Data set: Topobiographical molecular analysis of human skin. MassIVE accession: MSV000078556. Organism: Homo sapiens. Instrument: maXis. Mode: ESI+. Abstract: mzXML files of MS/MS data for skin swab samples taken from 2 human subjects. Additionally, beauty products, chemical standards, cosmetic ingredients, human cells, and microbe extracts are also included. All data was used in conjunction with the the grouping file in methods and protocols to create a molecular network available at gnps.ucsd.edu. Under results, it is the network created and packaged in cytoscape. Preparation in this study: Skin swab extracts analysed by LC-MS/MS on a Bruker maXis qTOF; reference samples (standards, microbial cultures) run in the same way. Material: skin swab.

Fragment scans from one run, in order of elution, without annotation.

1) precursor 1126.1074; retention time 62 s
118.0651:7 143.0725:8 146.0583:17 147.0657:8 148.0752:8 188.0698:100 189.0710:29 205.0960:86 206.0952:31 207.0545:7 207.1003:7 249.0650:8 311.1811:8 657.9804:7 677.9905:7 714.7271:8 717.6321:8 811.7385:6 922.0195:49 923.0284:18 924.5264:7 1111.0696:6

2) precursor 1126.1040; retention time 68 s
146.0579:11 147.0731:6 159.0901:5 160.0943:5 188.0693:76 189.0746:12 190.0799:6 204.9915:6 205.0971:100 206.0966:16 411.1863:6 471.9459:6 502.0047:6 509.1394:6 545.0479:6 617.1969:6 735.7962:6 747.9153:6 912.1641:6 922.0082:22 923.0117:14 924.2976:6

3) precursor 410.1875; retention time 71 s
103.0538:6 117.0565:15 118.0634:19 119.0666:6 123.0113:7 124.0388:7 144.0794:18 145.0799:7 146.0588:27 147.0609:6 157.0700:6 159.0917:14 165.0552:6 188.0693:94 189.0707:10 205.0968:100 206.0981:13 230.1244:6 239.0953:6 342.1551:7 381.0555:6 391.2129:6

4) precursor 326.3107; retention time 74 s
97.0623:6 98.0757:6 109.1029:6 113.1298:5 137.1300:6 140.1074:5 173.1598:6 185.1627:5 187.1701:5 201.1803:5 238.0786:6 251.0836:5 267.2668:16 268.2672:12 269.2704:5 285.0035:8 285.2251:6 285.2772:100 286.2813:29 303.2876:14 304.2909:9 307.1367:5

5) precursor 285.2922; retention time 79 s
109.0978:47 125.0919:51 135.1225:60 139.1090:100 153.1232:56 153.1404:47 155.1001:53 160.1411:51 163.1500:78 166.1168:53 173.1505:58 181.1563:47 182.1585:53 185.1519:49 191.1747:84 195.1690:51 201.1778:93 219.2063:47 227.0192:51 245.0731:53 249.2472:53 283.1178:47

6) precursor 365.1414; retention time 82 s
105.0391:36 123.0421:36 125.0949:36 133.0080:38 146.0540:50 151.0402:39 167.0706:80 170.0606:34 183.0980:100 188.0697:36 189.0817:48 205.0996:41 236.0399:39 262.1055:36 277.2003:45

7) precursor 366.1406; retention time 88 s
114.1047:19 143.1002:18 150.0269:21 183.0962:38 188.0659:15 233.0905:25 251.0932:13 271.1169:21 287.1692:24 297.0126:21 313.0394:24 344.8559:26 347.1348:12 348.1571:23 351.1759:24 366.1372:100

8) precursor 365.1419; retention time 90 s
126.9653:61 145.1026:61 158.0632:76 167.0690:55 174.0480:61 181.0521:64 183.0979:100 220.1051:58 304.1061:61 305.0395:67 330.0291:64 345.1145:61

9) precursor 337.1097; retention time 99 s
151.0588:41 151.0955:47 179.0674:43 181.0830:100 183.0975:27 199.0939:47 206.0918:39 207.0949:51 217.1331:37 232.8409:29 299.1375:37 310.0533:39 321.1045:31 335.1800:47 335.2252:37

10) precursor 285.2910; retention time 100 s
101.0634:41 103.0753:81 111.0817:41 117.0919:37 125.0936:85 132.1062:36 135.1178:66 140.1499:46 144.1081:41 145.1194:100 146.1271:46 157.1223:37 177.1529:49 195.1785:37 198.0824:37 199.1612:41 209.1887:83 219.1916:39 229.2174:39 258.2669:41 266.2581:39 276.1522:39

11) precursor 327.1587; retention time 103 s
96.0835:8 103.0774:10 139.1113:9 148.9936:7 153.1625:8 158.0809:8 167.0637:8 167.1485:10 185.1140:9 213.0334:8 215.0170:7 223.2099:9 229.2021:7 267.2672:66 268.2775:16 283.9136:9 285.2769:100 286.2811:25 303.2796:14 304.2921:8 309.1454:9 325.1768:9

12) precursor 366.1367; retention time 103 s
118.9634:46 161.0465:40 182.0726:40 209.0791:31 241.0851:46 243.0951:35 252.1243:50 288.8730:40 302.1432:50 318.1252:40 348.1421:44 349.6870:50 366.1353:100

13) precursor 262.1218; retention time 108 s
102.0531:70 104.0532:76 117.0586:67 118.0610:94 128.0520:64 143.1027:61 147.0659:76 162.0170:64 188.0705:100 211.9989:85 216.1105:39 227.0883:64 234.1470:61 244.1077:42 247.0363:67

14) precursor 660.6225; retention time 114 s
110.0712:16 139.0810:8 156.0778:12 163.0765:9 243.1075:15 252.0961:8 267.1130:11 300.1297:12 355.1776:8 373.6671:8 397.1430:9 440.2042:8 444.2178:9 498.6980:14 561.2545:8 575.0161:9 580.2321:11 585.5187:9 625.2563:10 639.9407:9 657.6802:9 660.6220:100

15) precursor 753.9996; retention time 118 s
110.0717:9 115.0832:8 160.0794:7 167.0800:13 271.1033:16 272.1014:11 323.1406:9 382.1722:8 410.6627:7 463.1841:8 467.7016:8 552.2114:11 580.2633:8 598.2733:10 610.7559:9 653.2572:8 663.2567:7 665.4843:7 679.5183:7 680.2768:7 741.5624:6 753.9968:100

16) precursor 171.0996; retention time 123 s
101.0573:8 109.0250:7 111.0041:12 120.0305:7 123.0810:8 126.0304:15 128.1036:7 139.0692:9 140.0439:8 141.0552:47 142.0575:8 149.9806:7 150.0195:9 150.0415:8 152.0714:8 152.1382:8 153.1158:9 154.0299:15 155.0284:8 155.1050:8 169.0479:43 171.0977:100

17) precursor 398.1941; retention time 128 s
110.0684:21 116.0711:6 129.1001:6 164.0400:6 167.0725:8 173.1284:6 225.1179:5 247.1142:5 248.0652:5 250.0615:6 286.1482:5 292.1668:6 314.0567:5 333.1422:6 346.1306:7 350.1704:6 352.1841:5 388.8840:5 395.8625:5 396.1395:5 396.1790:5 398.1914:100

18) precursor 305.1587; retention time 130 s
94.0402:6 116.0326:2 122.0333:6 128.0632:2 137.0589:50 138.0647:4 139.0676:3 152.0623:3 156.0798:2 157.1248:2 169.0628:3 181.0654:3 184.1173:2 197.0568:4 198.0572:3 209.1053:2 219.0827:2 253.1136:2 260.0945:2 273.1061:5 303.1568:2 305.1559:100

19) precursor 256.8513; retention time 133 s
89.0587:45 99.0546:60 101.0564:43 102.0912:60 137.0950:42 143.0906:45 148.0825:43 159.1372:43 165.1087:51 167.0328:42 181.0840:62 193.1407:55 194.1370:51 196.1339:42 212.1666:49 223.1344:58 236.0582:42 237.1560:45 238.1626:60 240.2369:42 255.1163:100 256.8495:96

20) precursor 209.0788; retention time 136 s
95.0495:6 105.0329:5 106.9529:6 109.0666:6 115.0602:6 121.0674:7 121.0980:6 145.0570:6 151.0391:6 152.0279:6 153.0966:6 179.0259:7 179.0677:6 181.0787:6 186.9878:6 188.0633:7 192.0925:10 195.0662:6 196.0309:6 207.0666:6 207.1375:7 209.0759:100

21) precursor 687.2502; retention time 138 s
153.0519:6 168.0701:5 176.0972:5 177.0589:6 181.0467:5 186.0853:5 208.0601:5 244.1076:5 265.0655:6 288.1370:5 293.1466:5 305.0880:6 309.1303:5 318.1082:5 358.0798:7 447.7404:7 498.1450:14 501.1581:100 502.1553:16 530.5753:6 669.5778:7 683.6651:6

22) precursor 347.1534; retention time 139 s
116.0348:19 120.0872:17 125.0594:25 133.0830:27 153.0566:20 163.0333:18 183.0183:17 185.0773:100 186.0811:25 187.1081:21 192.0927:18 195.0774:23 201.1182:18 211.0733:20 215.1015:18 225.0938:48 251.1034:31 257.1179:18 275.1060:41 311.1315:42 328.2012:36 345.2189:27

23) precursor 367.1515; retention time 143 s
95.0843:6 98.0835:7 121.0377:9 121.1002:6 129.1027:6 137.0950:6 139.0492:27 147.0585:8 165.0882:6 184.0820:6 197.1292:8 234.0768:6 243.1268:6 293.1361:7 303.0631:7 305.1711:9 323.1581:12 349.1384:18 350.1481:7 356.7076:8 365.1357:38 367.1482:100

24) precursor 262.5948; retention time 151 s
105.0676:24 113.0600:16 130.0778:17 133.0652:16 133.1065:14 145.0651:24 157.1022:15 159.0770:23 159.1181:24 169.0922:17 180.0741:16 185.0598:14 190.1328:16 194.0871:14 225.1525:16 227.1191:22 245.0962:33 247.1314:24 251.0863:100 254.1328:15 260.0867:16 260.1519:16

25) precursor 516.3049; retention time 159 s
133.0813:8 143.0311:8 155.0629:7 175.0933:7 177.1140:9 181.0501:8 210.0203:8 235.0359:8 264.0692:7 295.1376:10 300.1432:7 305.1591:10 375.1170:8 402.2389:11 440.1620:8 461.2222:7 463.7406:7 487.2055:7 499.2740:100 500.2722:39 501.2888:11 516.2986:22

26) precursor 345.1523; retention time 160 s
103.0556:3 105.0313:7 122.0911:3 123.0414:4 127.1086:3 139.0409:3 159.0795:3 163.0751:22 169.0844:3 181.0823:3 184.1521:4 185.1676:3 195.0966:3 211.0772:3 213.1580:4 223.0820:3 271.1396:3 299.0992:3 313.1200:3 319.1293:3 343.1998:4 345.1517:100

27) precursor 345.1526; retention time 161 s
105.0305:13 106.0357:6 110.0321:6 116.0668:6 122.0669:6 131.0546:6 142.0721:7 157.0673:6 163.0722:34 186.1730:6 211.0740:23 225.0892:10 227.1718:6 233.1499:6 243.1515:6 248.0808:6 259.1267:6 261.0731:6 291.1026:8 309.1105:11 343.1961:6 345.1508:100

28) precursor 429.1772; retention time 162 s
115.0535:12 128.0597:11 129.0684:16 131.0455:11 133.0485:16 141.0666:15 151.0757:13 157.0659:11 173.0929:12 179.0507:15 181.0893:10 201.0890:22 203.0687:12 207.1015:10 219.0963:13 221.1139:20 233.1171:78 234.1184:12 251.1262:100 252.1294:29 265.1315:11 267.1552:20

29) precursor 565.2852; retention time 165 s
131.0729:3 157.0275:3 166.0861:3 168.0777:3 181.0515:3 183.1096:3 263.0830:3 297.1324:3 306.2210:3 321.1292:4 325.0949:5 337.1076:4 338.0994:4 343.0992:3 403.1546:3 405.1446:3 408.6743:3 456.2063:3 494.6946:4 518.2640:3 552.0136:4 565.2823:100

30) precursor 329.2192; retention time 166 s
133.1249:7 134.0417:6 147.1188:7 149.0586:9 155.1059:11 162.0649:7 175.1157:10 176.1313:6 187.1482:7 191.0826:6 196.0837:7 225.0934:14 226.1871:7 253.0892:14 262.1085:7 285.2776:16 286.0683:8 286.2802:13 295.1249:11 317.0905:6 327.2128:21 329.2180:100

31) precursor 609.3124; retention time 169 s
113.0557:2 129.1001:2 187.1292:2 203.0659:2 261.9830:2 267.1518:3 301.1107:2 304.1023:2 307.1494:3 337.1081:2 351.1808:2 353.1973:2 357.1396:2 365.1336:3 369.2181:3 380.6592:2 514.2028:2 606.2338:2 606.3566:2 606.7108:2 607.2359:6 609.3085:100

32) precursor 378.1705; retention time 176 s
111.9613:7 132.9547:14 147.0070:11 173.0203:7 178.9986:7 192.0375:13 193.0444:11 194.0845:7 202.0502:7 217.0522:30 217.1359:7 218.0548:16 235.0632:55 289.1853:8 293.1056:7 299.1544:9 306.1570:8 334.1419:29 335.1527:16 344.1288:7 376.1760:9 378.1676:100

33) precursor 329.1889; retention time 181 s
149.0589:20 179.0856:9 188.0986:12 209.0971:12 211.0755:17 219.0781:21 231.0788:12 233.0914:12 237.0879:22 241.0784:9 247.1069:11 249.0903:24 251.1004:9 258.1051:11 268.2689:10 275.1080:15 285.2735:15 293.1139:11 311.1257:100 312.1281:16 318.2012:15 318.6962:11

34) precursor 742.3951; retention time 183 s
163.1312:17 167.0682:9 173.0584:7 179.0497:9 197.0790:8 205.0854:15 217.0842:7 265.1051:43 266.1062:13 269.1106:7 305.1712:8 315.0887:8 330.1098:8 401.1558:10 561.2966:8 600.0205:8 600.1909:10 623.1381:8 661.2283:8 712.9002:8 721.3976:7 742.3894:100

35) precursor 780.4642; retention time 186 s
93.0694:4 99.0469:4 103.0518:4 119.0850:5 133.0899:5 143.0837:5 157.0451:5 212.0916:5 227.1572:4 261.1345:6 309.1906:4 349.1782:5 359.2096:4 409.2234:9 437.2436:5 462.3209:5 693.9867:5 742.4342:4 763.4359:29 764.4309:6 777.6594:5 780.4597:100

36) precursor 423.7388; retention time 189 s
122.0670:13 133.0853:20 230.1150:18 241.0682:15 252.1245:15 261.1082:12 265.1391:12 274.1378:18 305.1572:12 347.1671:14 393.2206:23 404.2299:43 404.7350:14 405.2279:11 407.1323:12 412.7451:22 413.2446:28 415.2219:100 415.7252:51 416.2256:15 421.1828:12 423.7355:61

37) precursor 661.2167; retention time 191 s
125.0571:12 149.0616:14 151.0351:15 153.0608:16 157.0649:9 173.0970:10 177.0511:21 181.0473:100 209.0806:18 275.1617:9 301.1051:10 319.1190:34 325.0915:29 343.1041:22 407.2327:9 411.2587:9 513.1666:10 530.3231:9 637.7092:9 648.5848:10 652.3676:9 657.7065:10

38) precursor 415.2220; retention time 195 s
111.0772:7 133.0841:12 155.0950:11 164.1035:5 167.1457:5 177.1087:18 181.0490:7 187.0801:5 199.1224:7 205.1278:8 210.1181:5 233.0778:100 234.0806:22 235.0907:6 241.1342:5 245.0928:6 265.1819:7 284.1613:6 359.2464:8 367.1158:9 381.1478:5 412.7352:6

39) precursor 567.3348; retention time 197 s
110.0682:9 122.0747:9 133.0842:19 153.1523:10 155.0687:9 157.0819:9 193.0937:12 229.0903:9 285.1404:10 316.6758:9 343.1021:14 360.2057:9 405.1561:9 423.1355:9 445.2518:9 452.1250:9 471.2711:16 556.3123:14 556.8247:9 564.8240:18 565.2959:18 567.3276:100

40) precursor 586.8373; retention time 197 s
133.0847:15 144.0718:10 177.1097:13 235.1635:13 370.6896:9 393.2041:16 419.2198:12 513.7827:9 527.4505:12 547.2678:12 550.6958:10 564.2930:9 567.3218:15 568.3245:9 575.8452:34 576.3480:27 578.3157:36 578.8327:29 579.8159:12 584.3533:44 584.8589:27 586.8328:100

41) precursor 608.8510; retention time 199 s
133.0849:10 261.1310:16 265.1448:18 267.1562:9 313.0836:13 349.1827:15 365.1355:13 367.2031:9 393.2131:12 394.2096:10 481.2533:14 575.5545:9 586.3124:12 589.8396:11 597.8542:31 598.3600:17 600.3358:39 600.8352:46 601.8368:10 606.3632:53 606.8714:35 608.8434:100

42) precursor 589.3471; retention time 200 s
145.0307:6 162.0649:6 177.1117:8 198.1382:7 209.0742:6 239.1467:16 251.1552:7 277.1067:13 283.1704:8 335.1775:7 365.1299:7 379.1170:7 407.1967:8 416.2572:6 443.7316:7 506.1647:7 514.3247:7 578.3192:9 580.3310:7 586.8319:18 587.3290:9 589.3430:100

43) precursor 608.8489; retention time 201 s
123.0442:19 133.0865:22 177.1128:28 218.1477:22 287.1465:15 305.1554:18 365.1259:16 393.2042:24 404.7288:14 437.2346:26 481.2642:15 551.9573:15 589.3370:40 597.8540:27 598.3610:28 600.3348:46 600.8334:38 601.3333:16 606.3690:58 606.4953:14 606.8703:22 608.8451:100

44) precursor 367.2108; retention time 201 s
121.0980:9 123.0408:10 137.1276:11 153.1231:11 167.0752:10 179.0670:14 185.1226:10 189.0747:10 195.0947:15 205.1194:10 209.1568:12 214.0094:10 251.1239:30 263.0912:12 269.1496:10 289.1467:10 291.1447:14 293.1325:13 309.1643:25 351.2299:12 365.1349:100 365.1890:24

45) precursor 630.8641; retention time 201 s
133.0856:10 134.0854:5 177.1114:7 261.1362:5 287.1428:4 305.1545:9 349.1834:4 365.1415:4 371.2253:7 437.2301:4 481.2606:7 543.6230:4 619.8643:23 620.3714:18 620.8715:7 622.3459:36 622.8440:27 623.3438:9 623.8456:7 628.3807:40 628.8777:32 630.8578:100

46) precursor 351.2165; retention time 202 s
108.0908:4 123.1081:5 129.1016:4 137.0228:6 143.9861:4 155.1148:4 159.1070:5 163.0432:5 183.1363:5 213.1231:4 235.0985:6 237.1865:5 239.0795:5 282.0772:5 283.0197:5 290.1346:5 301.0898:5 303.0940:7 333.1980:5 349.1611:11 349.1981:9 351.2115:100

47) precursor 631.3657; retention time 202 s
111.0459:12 133.0844:27 177.1086:21 221.1395:11 305.1553:20 335.1811:13 349.1809:19 367.2035:21 394.2093:12 437.2407:14 525.2780:13 550.2870:10 619.8723:48 620.3650:20 621.3694:14 622.3447:66 622.8489:22 628.3806:49 628.8828:48 629.3152:13 629.3823:21 631.3599:100

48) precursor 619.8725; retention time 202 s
133.0855:21 177.0903:9 205.0823:8 275.1206:8 305.1379:9 322.1017:8 337.1087:8 339.9954:9 349.1814:10 375.1784:8 398.1281:9 461.2476:13 576.4510:9 577.6403:8 599.6595:8 599.8591:9 600.8383:10 611.3390:20 611.8375:15 617.2470:11 618.0953:9 619.8687:100

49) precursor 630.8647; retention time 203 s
133.0832:18 133.1087:5 134.0846:7 177.1093:6 195.1187:8 207.1349:10 305.1504:10 365.1380:10 393.1988:6 437.2326:6 611.8602:8 614.2538:7 619.8643:21 620.3694:15 620.8790:13 622.3483:25 622.8497:15 623.3525:7 623.8401:7 628.3809:27 628.8856:44 630.8597:100

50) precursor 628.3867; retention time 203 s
129.0511:22 133.0867:28 185.1185:13 191.0824:13 203.0005:13 205.0481:19 217.1004:22 233.0799:13 343.1119:14 365.1281:14 401.1708:14 437.2347:25 468.1950:15 568.2603:14 619.8670:29 620.3694:35 620.8813:25 621.3848:20 622.3484:55 622.8444:21 623.3425:25 628.3827:100

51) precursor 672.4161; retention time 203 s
133.0843:20 177.0876:21 181.0501:24 215.0663:20 219.1029:20 227.1282:29 311.1212:27 343.1112:24 355.0720:27 387.1409:24 441.2176:20 470.4390:20 655.4528:22 656.3999:20 660.3381:24 663.8823:35 664.3977:44 666.3683:28 666.5807:26 666.8762:28 669.6178:21 672.4077:100

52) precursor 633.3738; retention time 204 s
133.0852:22 145.0545:7 149.0493:7 155.0713:13 217.1092:8 221.1361:7 239.1434:11 283.1729:8 305.2160:7 331.1744:8 335.1881:9 337.2003:7 365.1353:12 366.1385:8 367.2150:9 430.0759:7 578.2902:10 593.2839:8 622.3434:7 630.3239:14 630.8585:16 633.3666:100

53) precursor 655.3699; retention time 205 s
92.0516:5 133.0828:10 177.1126:5 195.1188:8 281.1364:6 316.6833:6 324.1603:5 391.1695:6 420.2211:6 437.2492:6 505.2566:6 514.1890:5 517.7703:6 644.3584:7 644.8589:7 644.9084:5 649.0349:6 652.3491:10 652.8707:16 653.2065:8 653.3620:12 655.3741:100

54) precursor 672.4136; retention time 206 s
133.0826:42 181.0484:14 195.1244:12 217.0995:13 323.1452:12 325.0920:13 329.1335:15 343.0984:18 375.2016:13 429.1159:14 437.2334:15 481.2598:16 526.2755:16 624.6969:11 655.3818:13 657.2229:14 663.8932:42 664.3907:20 664.8989:33 666.3757:19 666.8835:13 672.4063:100

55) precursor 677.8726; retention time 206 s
177.1131:6 229.1169:6 261.1275:6 305.1574:14 323.1418:10 349.1826:8 350.1921:10 351.1869:7 351.2143:6 365.1373:19 393.2025:10 437.2313:11 525.2875:6 526.2986:9 548.2826:6 666.3694:12 666.8771:6 674.3599:14 674.8870:48 675.3889:55 675.8906:30 677.8674:100

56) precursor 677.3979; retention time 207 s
133.0867:12 159.0719:5 177.1116:6 181.0484:4 239.1471:5 305.1544:6 332.1448:5 337.1079:6 365.1328:19 393.2125:6 481.2585:6 613.3381:5 655.3719:5 666.3734:6 666.8892:4 667.3710:5 674.3479:7 674.4009:4 674.8821:43 675.3884:38 675.8853:16 677.3889:100

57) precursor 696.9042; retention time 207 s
133.0857:22 177.1080:10 201.1113:7 261.1299:9 331.1724:9 375.2029:8 393.2068:8 437.2350:11 438.2354:7 481.2492:7 525.2859:10 569.3163:10 677.8801:8 685.9069:17 686.4059:18 686.9041:9 688.3878:9 688.8893:9 694.0567:8 694.4213:50 694.9224:35 696.8966:100

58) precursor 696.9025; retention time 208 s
121.0970:6 133.0844:6 177.1122:8 243.1199:6 338.1066:6 349.1792:6 351.1774:8 367.2167:6 438.2328:6 481.2611:10 483.2770:7 525.2899:7 535.7990:6 616.7123:6 685.9128:11 686.4161:13 686.9193:6 688.3908:7 688.8916:6 694.4222:30 694.9273:34 696.8989:100

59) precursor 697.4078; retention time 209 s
133.0858:54 137.0647:15 151.0342:17 305.1563:14 337.1111:18 350.1889:18 437.2336:17 481.2626:36 482.2607:15 525.2890:17 573.2147:15 613.3441:20 677.3990:17 685.9138:35 686.9229:18 687.4236:19 688.8829:21 689.3825:30 694.4186:99 694.9213:53 695.3322:20 697.3978:100

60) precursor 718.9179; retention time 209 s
107.0824:4 133.0862:14 155.0689:4 177.1084:4 181.0472:8 343.1000:13 349.1799:6 367.2081:5 419.2358:4 525.2889:7 547.3101:4 680.3569:5 681.3582:4 707.9246:16 708.4216:11 708.9349:7 709.9234:6 710.3962:10 710.9011:10 716.4373:56 716.9374:63 718.9112:100

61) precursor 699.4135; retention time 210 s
107.0515:6 107.0845:7 125.0614:9 133.0850:18 177.1110:11 181.0524:7 309.1957:9 328.2015:6 339.1163:7 395.2534:7 437.2372:7 460.2687:6 611.0474:6 648.4630:6 683.2245:6 696.8979:26 697.0317:6 697.2443:44 697.3510:7 697.4028:22 697.8971:9 699.4058:100

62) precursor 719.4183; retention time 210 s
133.0848:49 177.1066:16 181.0503:16 239.1410:15 261.1288:17 305.1523:10 325.0937:10 349.1812:15 375.1937:11 379.2059:14 437.2355:12 569.3159:11 707.9174:18 708.4276:21 708.9205:13 710.4014:29 710.8975:11 711.3962:11 716.4353:67 716.9348:69 717.4360:15 719.4120:100

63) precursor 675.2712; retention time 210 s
125.0970:11 137.0594:11 151.0374:100 159.0895:9 169.0502:18 181.0477:14 181.0839:9 229.0877:8 265.1688:11 277.0681:15 313.0916:57 314.0928:12 327.1548:9 335.1844:12 365.1374:9 374.1650:8 411.1416:8 519.6995:9 540.1707:9 552.2329:9 563.6256:9 666.8430:9
